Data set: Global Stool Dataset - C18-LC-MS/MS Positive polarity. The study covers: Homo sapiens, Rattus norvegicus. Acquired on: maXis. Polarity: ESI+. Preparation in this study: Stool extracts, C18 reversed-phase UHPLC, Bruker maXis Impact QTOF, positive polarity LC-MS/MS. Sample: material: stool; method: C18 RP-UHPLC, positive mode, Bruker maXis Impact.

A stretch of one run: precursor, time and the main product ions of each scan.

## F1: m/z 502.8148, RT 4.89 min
- 102.067=239
- 124.081=122
- 131.069=45
- 133.086=1000
- 134.088=81
- 144.076=216
- 146.094=75
- 155.099=122
- 166.088=119
- 168.105=42
- 175.096=57
- 177.111=778
- 178.115=63
- 221.139=103
- 239.148=42
- 305.153=54
- 391.192=92
- 479.245=56

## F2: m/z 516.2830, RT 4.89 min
- 133.086=65
- 134.089=9
- 144.077=63
- 166.090=22
- 177.111=56
- 188.102=12
- 189.040=12
- 218.098=15
- 221.137=19
- 233.068=13
- 240.112=8
- 287.145=8
- 479.250=8
- 513.273=71
- 513.775=82
- 514.277=25
- 514.777=12
- 516.283=1000

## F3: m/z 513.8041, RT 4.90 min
- 124.080=92
- 131.070=86
- 133.085=1000
- 134.090=95
- 144.076=508
- 166.090=367
- 177.112=655
- 188.103=98
- 196.084=99
- 207.055=83
- 221.138=242
- 233.068=166
- 240.111=155
- 251.082=98
- 262.125=100
- 265.160=105
- 277.096=103
- 491.258=76

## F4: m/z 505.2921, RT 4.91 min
- 102.067=122
- 124.080=81
- 131.071=56
- 133.085=1000
- 134.091=64
- 144.077=236
- 146.096=113
- 166.089=103
- 175.094=87
- 177.111=552
- 188.102=108
- 221.136=120
- 261.133=56
- 287.147=72
- 331.172=72
- 375.194=81
- 435.220=57
- 479.239=87

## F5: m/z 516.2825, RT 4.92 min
- 124.079=14
- 133.086=77
- 134.089=18
- 144.075=69
- 166.088=31
- 177.112=90
- 180.100=15
- 188.103=18
- 221.137=17
- 233.066=16
- 240.109=23
- 331.175=17
- 375.194=14
- 513.274=114
- 513.776=76
- 514.275=36
- 514.781=16
- 516.281=1000

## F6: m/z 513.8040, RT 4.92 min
- 102.065=127
- 122.060=129
- 124.080=164
- 133.086=1000
- 144.076=320
- 166.088=421
- 177.111=774
- 188.105=146
- 189.044=132
- 196.083=152
- 218.097=170
- 221.137=155
- 232.129=106
- 233.067=186
- 240.109=111
- 262.126=154
- 277.093=186
- 491.773=116

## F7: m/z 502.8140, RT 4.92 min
- 89.058=75
- 102.067=133
- 124.078=62
- 133.085=1000
- 134.088=162
- 144.076=162
- 146.095=87
- 155.098=107
- 166.089=110
- 175.100=77
- 177.111=647
- 178.114=81
- 188.098=61
- 221.138=131
- 243.118=56
- 347.165=62
- 476.218=60
- 479.244=58

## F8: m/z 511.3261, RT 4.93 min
- 102.067=362
- 133.085=1000
- 134.087=117
- 144.077=264
- 155.097=128
- 166.088=237
- 177.112=502
- 188.105=164
- 218.098=121
- 221.137=158
- 233.067=171
- 240.110=125
- 251.081=137
- 387.217=192
- 393.209=153
- 478.250=115
- 491.267=153
- 491.765=132

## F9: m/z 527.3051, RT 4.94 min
- 102.068=133
- 122.063=45
- 124.079=79
- 131.070=43
- 133.086=1000
- 134.089=91
- 144.076=338
- 146.092=72
- 155.098=92
- 166.089=221
- 175.095=74
- 177.111=701
- 178.114=90
- 188.101=77
- 221.138=168
- 265.166=51
- 287.143=51
- 435.213=54

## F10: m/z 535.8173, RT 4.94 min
- 102.067=119
- 133.086=1000
- 134.087=64
- 144.077=589
- 155.098=83
- 166.089=341
- 177.112=808
- 178.115=68
- 188.104=194
- 196.085=65
- 199.094=78
- 218.097=99
- 221.138=220
- 240.109=89
- 262.122=66
- 277.095=105
- 513.772=68
- 525.282=70

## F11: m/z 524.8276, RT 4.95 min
- 102.067=157
- 124.080=151
- 131.071=49
- 133.085=1000
- 134.090=54
- 144.076=203
- 146.092=95
- 155.097=153
- 166.089=106
- 175.095=68
- 177.112=672
- 178.115=51
- 188.102=43
- 199.094=36
- 221.137=116
- 331.171=39
- 435.220=39
- 523.274=57

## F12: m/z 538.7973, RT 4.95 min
- 133.085=98
- 144.076=62
- 166.089=36
- 177.112=66
- 188.103=17
- 199.092=15
- 221.137=20
- 233.066=12
- 435.223=11
- 535.287=21
- 535.789=53
- 536.287=47
- 536.784=19
- 537.283=21
- 538.798=1000

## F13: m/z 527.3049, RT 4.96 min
- 102.067=190
- 124.081=120
- 131.069=73
- 133.086=1000
- 134.089=64
- 144.076=477
- 146.094=90
- 155.097=75
- 166.090=201
- 175.094=54
- 177.111=799
- 178.117=79
- 188.101=54
- 221.138=164
- 298.066=63
- 347.166=54
- 523.267=72
- 525.283=81

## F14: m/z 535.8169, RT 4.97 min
- 117.088=74
- 124.078=124
- 133.086=1000
- 134.088=75
- 144.076=569
- 166.090=481
- 177.112=899
- 178.115=73
- 188.104=238
- 210.114=73
- 218.099=157
- 221.137=255
- 233.066=99
- 240.116=110
- 277.094=104
- 284.141=84
- 513.276=80
- 513.769=73

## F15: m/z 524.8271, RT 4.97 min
- 102.067=218
- 117.090=45
- 124.081=75
- 131.070=58
- 133.086=1000
- 134.089=56
- 135.096=49
- 144.076=222
- 146.093=67
- 155.099=98
- 166.090=94
- 168.107=47
- 175.097=86
- 177.111=638
- 188.103=54
- 221.137=139
- 265.163=58
- 298.071=55

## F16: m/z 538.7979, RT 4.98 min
- 133.085=132
- 134.090=17
- 144.076=108
- 166.089=45
- 177.110=86
- 210.111=16
- 221.138=31
- 265.161=13
- 321.125=15
- 331.172=15
- 347.171=15
- 535.285=45
- 535.789=44
- 536.282=59
- 536.790=22
- 536.957=13
- 537.293=15
- 538.797=1000

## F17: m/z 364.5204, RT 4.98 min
- 126.044=171
- 139.053=247
- 145.016=387
- 152.059=212
- 163.025=345
- 174.071=477
- 183.072=174
- 189.042=728
- 196.088=230
- 207.052=590
- 218.098=329
- 227.105=161
- 233.068=1000
- 251.080=490
- 262.123=181
- 271.132=208
- 277.096=491
- 321.121=473

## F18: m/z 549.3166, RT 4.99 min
- 102.067=179
- 124.080=77
- 133.086=1000
- 134.088=100
- 144.077=403
- 146.095=73
- 155.099=197
- 166.089=295
- 175.094=82
- 177.111=686
- 178.115=130
- 188.101=160
- 199.095=82
- 210.110=111
- 221.138=216
- 243.118=75
- 287.144=93
- 309.191=68

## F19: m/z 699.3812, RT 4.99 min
- 111.042=54
- 133.085=129
- 136.074=47
- 177.111=49
- 200.142=49
- 221.134=45
- 243.124=54
- 261.124=46
- 393.209=60
- 437.230=61
- 481.265=76
- 482.266=51
- 525.286=58
- 696.368=239
- 696.870=154
- 697.366=179
- 697.864=58
- 699.379=1000

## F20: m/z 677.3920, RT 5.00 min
- 131.070=257
- 133.085=1000
- 137.059=364
- 155.068=276
- 173.085=198
- 177.109=783
- 199.096=223
- 226.114=288
- 269.053=200
- 273.158=372
- 283.169=181
- 419.221=189
- 458.225=188
- 490.197=259
- 507.251=198
- 568.302=208
- 674.336=425
- 675.297=203

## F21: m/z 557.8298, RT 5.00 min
- 124.081=97
- 133.085=1000
- 134.089=71
- 144.076=594
- 155.099=64
- 166.089=295
- 175.097=63
- 177.111=581
- 178.115=94
- 188.103=147
- 199.091=75
- 218.098=73
- 221.137=204
- 233.069=71
- 240.114=72
- 262.122=76
- 265.160=77
- 535.288=89

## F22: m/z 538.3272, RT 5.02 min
- 89.059=52
- 102.067=458
- 111.072=47
- 113.057=36
- 115.075=35
- 117.090=49
- 124.080=307
- 131.069=77
- 133.086=1000
- 134.088=64
- 146.093=121
- 155.098=179
- 168.106=52
- 175.097=47
- 177.111=487
- 199.123=36
- 221.137=69
- 535.787=42

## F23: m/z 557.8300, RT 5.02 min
- 102.067=108
- 124.080=83
- 133.086=1000
- 144.076=765
- 155.099=96
- 166.089=496
- 177.111=824
- 178.114=83
- 188.102=146
- 196.084=74
- 210.116=92
- 221.138=274
- 233.070=80
- 240.114=118
- 265.164=75
- 277.094=103
- 287.144=76
- 535.289=108

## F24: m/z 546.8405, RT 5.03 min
- 102.067=141
- 124.081=148
- 131.070=115
- 133.086=1000
- 134.090=47
- 144.076=292
- 146.094=72
- 155.098=116
- 166.089=152
- 175.098=56
- 177.112=713
- 178.113=54
- 188.100=86
- 221.137=185
- 331.172=45
- 347.169=44
- 523.269=43
- 525.285=38

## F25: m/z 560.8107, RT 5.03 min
- 133.086=96
- 134.090=15
- 144.076=76
- 145.079=13
- 166.089=42
- 177.112=98
- 180.104=14
- 188.102=25
- 221.136=33
- 233.068=13
- 265.167=17
- 391.194=16
- 557.297=28
- 557.798=62
- 558.306=56
- 558.806=25
- 559.296=14
- 560.811=1000

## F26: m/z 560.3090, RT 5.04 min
- 133.086=96
- 134.088=11
- 144.077=79
- 166.090=37
- 177.111=88
- 188.103=21
- 210.115=12
- 221.136=23
- 233.068=12
- 277.092=12
- 287.146=13
- 309.186=12
- 331.174=12
- 437.233=10
- 557.299=50
- 557.800=71
- 558.300=21
- 560.309=1000

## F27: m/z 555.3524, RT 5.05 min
- 102.066=125
- 124.082=97
- 133.085=1000
- 144.076=593
- 166.091=295
- 175.094=81
- 177.111=690
- 188.103=172
- 199.092=111
- 210.110=83
- 221.139=162
- 233.068=71
- 262.126=119
- 277.094=123
- 284.140=88
- 349.180=78
- 523.267=70
- 535.289=94

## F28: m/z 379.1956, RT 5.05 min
- 133.085=396
- 138.034=478
- 139.050=396
- 140.049=635
- 145.018=580
- 148.060=326
- 152.059=448
- 163.028=401
- 189.041=395
- 207.052=533
- 217.091=316
- 218.097=663
- 233.068=1000
- 241.011=416
- 251.079=633
- 277.093=685
- 321.125=307
- 379.197=659

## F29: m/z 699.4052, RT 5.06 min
- 111.047=341
- 120.083=253
- 124.076=223
- 133.086=1000
- 134.088=186
- 137.063=164
- 155.069=189
- 177.112=632
- 180.102=207
- 195.121=317
- 217.116=164
- 243.119=156
- 283.177=162
- 331.172=186
- 375.197=248
- 419.229=207
- 507.271=202
- 696.356=162

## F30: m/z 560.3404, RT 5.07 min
- 89.060=31
- 102.067=324
- 111.072=61
- 117.090=41
- 124.081=247
- 131.070=43
- 133.086=1000
- 134.088=79
- 144.076=61
- 146.093=131
- 155.098=132
- 175.096=40
- 177.112=371
- 178.116=54
- 221.137=70
- 557.302=66
- 557.801=38

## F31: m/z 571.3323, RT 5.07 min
- 102.068=135
- 124.080=137
- 131.070=73
- 133.086=1000
- 134.088=75
- 144.076=439
- 146.092=43
- 155.100=103
- 166.090=240
- 175.095=46
- 177.112=714
- 178.115=56
- 188.102=121
- 221.137=198
- 265.162=53
- 287.145=59
- 331.168=48
- 435.219=42

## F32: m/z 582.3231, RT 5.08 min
- 133.086=66
- 134.090=8
- 144.076=59
- 166.089=38
- 177.112=51
- 178.114=6
- 188.103=30
- 210.114=10
- 221.138=15
- 419.223=8
- 435.221=6
- 525.290=7
- 557.292=5
- 569.306=7
- 579.314=41
- 579.816=41
- 580.317=27
- 582.323=1000

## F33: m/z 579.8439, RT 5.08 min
- 133.086=1000
- 134.089=117
- 144.076=684
- 155.099=88
- 166.090=321
- 177.112=810
- 178.115=93
- 188.103=213
- 196.085=97
- 210.115=74
- 218.101=83
- 221.138=216
- 262.124=65
- 265.164=103
- 284.139=83
- 287.146=66
- 435.219=73
- 557.303=65

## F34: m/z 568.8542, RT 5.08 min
- 102.067=179
- 124.080=136
- 131.070=84
- 133.086=1000
- 134.090=87
- 144.076=361
- 146.092=87
- 155.099=149
- 166.089=183
- 175.097=75
- 177.112=706
- 188.102=77
- 199.128=48
- 221.137=160
- 265.165=48
- 287.145=55
- 391.190=48
- 567.295=59

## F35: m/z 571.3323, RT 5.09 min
- 102.067=211
- 117.090=64
- 124.080=122
- 133.086=1000
- 134.089=98
- 144.076=467
- 146.093=55
- 155.097=142
- 166.090=240
- 177.111=825
- 178.115=104
- 188.102=90
- 221.139=180
- 331.172=63
- 391.191=75
- 435.218=62
- 523.268=54
- 569.311=67

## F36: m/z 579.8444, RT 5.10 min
- 102.065=104
- 133.086=1000
- 134.090=67
- 144.076=622
- 155.099=60
- 166.089=360
- 177.111=738
- 178.115=81
- 188.102=158
- 210.118=120
- 218.096=82
- 221.139=235
- 233.069=61
- 240.111=63
- 262.124=86
- 265.165=79
- 287.148=60
- 391.196=86

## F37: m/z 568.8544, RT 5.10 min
- 102.066=237
- 124.080=173
- 131.069=62
- 133.086=1000
- 134.090=160
- 144.077=450
- 146.093=95
- 155.097=184
- 166.091=203
- 175.095=79
- 177.111=876
- 178.116=91
- 188.103=98
- 221.139=204
- 265.165=101
- 287.145=60
- 391.196=57
- 567.301=132

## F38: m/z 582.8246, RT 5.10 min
- 102.066=42
- 124.081=20
- 131.069=31
- 133.086=223
- 134.089=31
- 144.076=92
- 146.094=31
- 155.100=25
- 166.087=47
- 177.112=155
- 178.113=28
- 188.100=19
- 221.135=39
- 579.313=34
- 579.821=59
- 580.323=37
- 580.808=30
- 582.823=1000

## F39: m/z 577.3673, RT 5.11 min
- 102.069=157
- 122.066=77
- 124.081=132
- 131.069=88
- 133.086=1000
- 134.088=75
- 144.077=660
- 155.103=75
- 166.089=431
- 168.106=83
- 177.111=788
- 178.121=91
- 188.101=201
- 210.118=73
- 221.138=290
- 240.111=77
- 262.126=97
- 284.139=81

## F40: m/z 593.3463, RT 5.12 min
- 102.067=128
- 124.080=144
- 131.071=76
- 133.086=1000
- 134.089=72
- 144.077=501
- 146.093=103
- 155.100=102
- 166.090=346
- 175.096=42
- 177.112=735
- 178.114=51
- 188.101=117
- 199.126=49
- 221.139=156
- 265.162=54
- 287.148=47
- 419.223=47

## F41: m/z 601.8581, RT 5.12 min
- 102.066=102
- 124.080=95
- 133.085=1000
- 134.090=138
- 144.077=566
- 155.098=107
- 166.090=523
- 175.095=78
- 177.112=807
- 178.117=95
- 188.103=255
- 210.115=135
- 221.138=342
- 265.164=63
- 375.199=60
- 479.243=72
- 507.277=61
- 567.299=54

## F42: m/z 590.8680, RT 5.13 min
- 102.067=139
- 122.063=36
- 124.080=152
- 131.070=49
- 133.086=1000
- 134.089=72
- 144.076=358
- 146.093=81
- 155.099=144
- 166.090=258
- 175.096=58
- 177.112=667
- 178.116=67
- 188.103=119
- 199.125=61
- 221.138=231
- 265.166=72
- 567.300=39

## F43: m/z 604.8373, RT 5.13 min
- 133.086=84
- 134.089=10
- 144.077=89
- 166.089=52
- 177.111=98
- 178.115=10
- 188.103=33
- 210.116=12
- 221.137=31
- 287.144=12
- 331.166=10
- 359.161=21
- 601.330=53
- 601.826=40
- 602.331=42
- 602.830=24
- 603.329=10
- 604.839=1000

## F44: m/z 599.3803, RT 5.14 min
- 102.067=133
- 124.080=102
- 133.086=1000
- 144.076=584
- 155.099=97
- 166.090=486
- 175.096=60
- 177.112=796
- 188.104=218
- 199.092=51
- 199.124=62
- 210.114=89
- 219.125=51
- 221.138=245
- 232.128=59
- 265.164=57
- 284.141=51
- 287.146=72

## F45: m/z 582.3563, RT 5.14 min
- 102.067=502
- 111.073=74
- 124.081=297
- 131.071=43
- 133.086=1000
- 134.089=86
- 144.078=41
- 146.093=147
- 155.099=160
- 168.109=46
- 175.097=49
- 177.112=439
- 178.119=31
- 221.137=65

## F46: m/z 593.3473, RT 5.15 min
- 89.059=54
- 102.068=185
- 124.080=129
- 131.071=46
- 133.086=1000
- 134.089=83
- 144.077=396
- 146.093=86
- 155.099=69
- 166.088=232
- 175.097=66
- 177.112=818
- 178.116=81
- 188.102=120
- 221.139=203
- 265.165=63
- 391.194=61
- 435.216=39

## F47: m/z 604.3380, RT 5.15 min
- 133.086=82
- 134.089=14
- 144.077=76
- 166.090=51
- 177.112=98
- 178.115=18
- 188.102=31
- 210.117=12
- 221.139=24
- 277.096=11
- 331.172=11
- 359.164=9
- 419.224=9
- 601.327=49
- 601.829=52
- 602.330=24
- 602.837=9
- 604.339=1000

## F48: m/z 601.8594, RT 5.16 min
- 124.080=76
- 133.086=1000
- 134.090=107
- 144.077=678
- 146.095=89
- 155.100=70
- 166.089=451
- 177.112=708
- 178.113=73
- 188.104=243
- 199.095=82
- 210.116=128
- 221.138=188
- 229.153=74
- 262.125=69
- 265.163=107
- 331.170=73
- 567.305=69

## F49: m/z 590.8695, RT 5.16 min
- 102.067=234
- 117.090=64
- 124.080=125
- 131.072=94
- 133.086=1000
- 134.089=104
- 144.076=481
- 146.092=116
- 155.100=105
- 166.090=243
- 175.097=82
- 177.112=667
- 178.113=67
- 188.103=108
- 221.137=287
- 287.146=75
- 309.195=81
- 343.164=72

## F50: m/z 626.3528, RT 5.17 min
- 133.085=89
- 134.089=10
- 144.077=88
- 166.091=60
- 177.113=68
- 178.116=13
- 188.103=20
- 210.119=11
- 221.139=30
- 375.206=9
- 419.229=10
- 623.033=28
- 623.342=47
- 623.849=51
- 624.036=10
- 624.346=27
- 624.848=10
- 626.354=1000

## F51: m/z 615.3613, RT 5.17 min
- 102.068=121
- 117.094=56
- 124.081=95
- 131.072=74
- 133.086=1000
- 134.090=78
- 144.077=421
- 155.099=102
- 166.090=312
- 175.097=51
- 177.113=745
- 178.116=82
- 188.103=91
- 221.139=216
- 265.166=56
- 309.190=57
- 331.175=47
- 393.208=49

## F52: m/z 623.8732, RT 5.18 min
- 131.071=51
- 133.087=498
- 134.090=38
- 144.077=317
- 155.100=48
- 166.090=263
- 177.113=396
- 188.104=130
- 210.115=67
- 221.139=150
- 243.124=34
- 265.163=41
- 393.975=41
- 475.995=37
- 477.995=46
- 540.007=148
- 558.020=65
- 622.033=1000

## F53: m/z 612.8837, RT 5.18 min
- 102.068=150
- 124.081=116
- 131.071=74
- 133.087=1000
- 134.089=47
- 144.077=348
- 146.094=71
- 155.100=190
- 166.091=281
- 175.098=68
- 177.112=653
- 178.115=73
- 188.104=124
- 199.128=102
- 221.139=215
- 265.162=61
- 419.229=38
- 611.325=48

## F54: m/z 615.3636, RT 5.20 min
- 102.068=179
- 117.092=56
- 124.081=107
- 133.087=1000
- 134.090=70
- 144.078=398
- 146.095=47
- 155.100=99
- 166.091=233
- 175.097=56
- 177.114=696
- 178.116=107
- 188.104=101
- 210.116=54
- 221.139=188
- 265.166=50
- 391.196=41
- 611.335=39

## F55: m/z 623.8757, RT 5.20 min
- 133.087=358
- 134.089=31
- 144.077=316
- 155.103=31
- 166.091=160
- 177.113=307
- 178.118=45
- 188.102=81
- 210.118=40
- 221.140=84
- 232.129=38
- 265.169=32
- 331.955=31
- 475.999=57
- 477.995=59
- 540.010=136
- 558.019=52
- 622.034=1000

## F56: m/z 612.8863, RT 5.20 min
- 102.068=105
- 117.091=66
- 124.082=225
- 131.070=73
- 133.087=1000
- 134.090=98
- 144.078=373
- 146.094=65
- 155.099=131
- 166.091=191
- 175.097=98
- 177.113=767
- 178.118=71
- 188.103=101
- 221.140=141
- 265.168=49
- 309.196=66
- 611.325=69

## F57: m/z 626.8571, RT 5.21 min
- 133.087=167
- 134.090=17
- 144.077=124
- 155.099=19
- 166.090=75
- 177.114=123
- 178.116=18
- 188.103=57
- 210.117=20
- 221.141=34
- 265.165=18
- 569.310=16
- 623.344=39
- 623.846=38
- 624.038=23
- 624.348=44
- 624.862=22
- 626.857=1000

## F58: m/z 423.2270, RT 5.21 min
- 133.087=541
- 138.033=250
- 145.018=267
- 152.060=348
- 163.029=184
- 174.074=271
- 177.113=189
- 189.043=288
- 196.089=281
- 207.056=319
- 218.102=251
- 233.071=548
- 240.112=218
- 251.084=433
- 262.126=152
- 277.097=405
- 321.125=271
- 423.228=1000

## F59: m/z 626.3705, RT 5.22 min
- 102.068=219
- 124.081=248
- 131.071=60
- 133.087=1000
- 134.088=86
- 144.078=291
- 146.094=185
- 155.100=257
- 166.091=139
- 175.098=48
- 177.113=649
- 178.119=52
- 188.105=63
- 221.139=154
- 623.035=114
- 623.345=79
- 623.845=90
- 624.045=52

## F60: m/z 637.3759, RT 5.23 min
- 102.068=111
- 124.082=150
- 131.071=67
- 133.087=1000
- 134.090=91
- 144.078=474
- 146.094=93
- 155.099=148
- 166.091=193
- 175.097=75
- 177.113=716
- 178.116=69
- 188.103=151
- 221.139=192
- 265.168=77
- 309.191=68
- 345.147=460
- 346.148=76

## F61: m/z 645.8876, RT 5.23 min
- 102.068=68
- 133.087=1000
- 134.090=67
- 144.077=743
- 146.093=91
- 155.100=63
- 166.091=541
- 175.096=58
- 177.113=701
- 188.104=234
- 199.095=65
- 199.128=59
- 210.119=203
- 221.139=290
- 222.142=90
- 232.131=74
- 265.166=100
- 481.264=52

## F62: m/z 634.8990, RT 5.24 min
- 102.068=151
- 124.081=161
- 131.071=43
- 133.087=1000
- 134.091=94
- 144.078=318
- 146.095=77
- 155.099=151
- 166.090=251
- 175.097=91
- 177.113=632
- 178.117=55
- 188.104=106
- 199.127=56
- 210.119=57
- 221.141=239
- 265.166=65
- 345.147=66

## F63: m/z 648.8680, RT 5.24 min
- 133.086=109
- 144.078=85
- 166.091=68
- 175.097=10
- 177.113=86
- 178.116=8
- 188.104=35
- 210.117=25
- 221.139=50
- 232.133=15
- 287.148=15
- 481.269=10
- 613.348=10
- 645.359=30
- 645.860=53
- 646.361=32
- 646.863=19
- 648.869=1000

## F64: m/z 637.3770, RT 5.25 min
- 102.068=136
- 124.081=151
- 133.087=1000
- 134.090=72
- 144.078=480
- 146.095=84
- 155.100=122
- 166.090=285
- 175.096=82
- 177.113=774
- 178.115=68
- 188.103=108
- 221.139=239
- 243.120=50
- 265.168=51
- 345.147=299
- 346.151=60
- 353.217=54

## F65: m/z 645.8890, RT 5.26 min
- 102.069=57
- 124.079=73
- 131.072=55
- 133.087=1000
- 134.090=67
- 144.078=545
- 155.100=88
- 166.090=406
- 175.098=67
- 177.113=655
- 178.114=69
- 188.104=260
- 210.119=112
- 221.140=276
- 232.130=116
- 265.168=82
- 287.146=54
- 613.343=56

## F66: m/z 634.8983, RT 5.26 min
- 102.069=163
- 117.091=73
- 124.081=115
- 131.072=55
- 133.087=1000
- 134.089=51
- 144.078=303
- 146.094=68
- 155.098=102
- 166.090=153
- 175.100=49
- 177.113=624
- 188.104=75
- 199.128=62
- 221.139=170
- 265.165=54
- 309.195=47
- 345.145=52

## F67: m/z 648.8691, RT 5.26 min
- 102.068=43
- 124.080=46
- 133.086=246
- 134.090=28
- 144.078=88
- 146.095=34
- 155.100=46
- 166.091=96
- 175.099=27
- 177.112=169
- 178.114=28
- 188.103=39
- 221.138=55
- 346.075=31
- 645.360=42
- 645.860=48
- 646.366=47
- 648.868=1000

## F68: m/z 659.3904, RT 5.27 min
- 102.068=88
- 124.082=51
- 131.071=74
- 133.087=1000
- 134.091=105
- 144.077=483
- 155.100=152
- 166.091=250
- 175.099=104
- 177.113=794
- 178.117=86
- 188.104=160
- 199.126=59
- 210.116=96
- 221.139=220
- 265.164=110
- 309.194=64
- 657.362=59

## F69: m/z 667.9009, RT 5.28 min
- 124.082=71
- 131.071=85
- 133.087=1000
- 134.089=68
- 144.078=731
- 146.095=77
- 155.099=95
- 166.091=423
- 175.096=69
- 177.113=796
- 178.118=94
- 188.104=294
- 199.097=73
- 210.117=193
- 221.140=332
- 232.128=128
- 265.168=89
- 657.373=63

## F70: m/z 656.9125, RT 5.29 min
- 102.068=122
- 124.081=128
- 131.072=58
- 133.087=1000
- 134.091=50
- 144.078=269
- 146.095=100
- 155.100=119
- 166.091=187
- 175.098=70
- 177.113=582
- 178.117=63
- 188.105=93
- 199.126=62
- 221.139=239
- 265.166=76
- 309.194=35
- 655.356=38

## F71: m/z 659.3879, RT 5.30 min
- 102.068=82
- 117.092=58
- 124.080=116
- 131.070=93
- 133.086=1000
- 134.090=80
- 144.077=348
- 146.095=60
- 155.099=144
- 166.091=273
- 175.097=89
- 177.112=706
- 178.117=79
- 188.104=157
- 199.124=54
- 210.116=55
- 221.138=200
- 265.166=79

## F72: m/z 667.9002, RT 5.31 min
- 102.068=100
- 122.065=91
- 124.083=106
- 131.070=68
- 133.086=1000
- 134.090=84
- 144.077=764
- 155.099=96
- 166.090=486
- 175.099=78
- 177.113=716
- 178.117=83
- 188.103=307
- 210.117=198
- 221.139=316
- 265.166=101
- 283.177=65
- 657.376=89

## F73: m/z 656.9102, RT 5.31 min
- 102.068=177
- 124.082=97
- 131.070=78
- 133.086=1000
- 134.091=63
- 144.078=297
- 146.095=82
- 155.100=150
- 166.090=188
- 175.097=81
- 177.112=682
- 178.118=62
- 188.103=94
- 199.127=71
- 221.139=225
- 265.165=47
- 331.177=49
- 353.218=47

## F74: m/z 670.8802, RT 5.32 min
- 102.067=102
- 124.080=81
- 131.070=40
- 133.086=467
- 134.088=59
- 144.077=126
- 146.094=77
- 155.101=126
- 166.090=111
- 175.096=44
- 177.113=385
- 178.113=38
- 188.104=67
- 221.141=97
- 265.167=32
- 667.370=59
- 667.876=41
- 670.881=1000
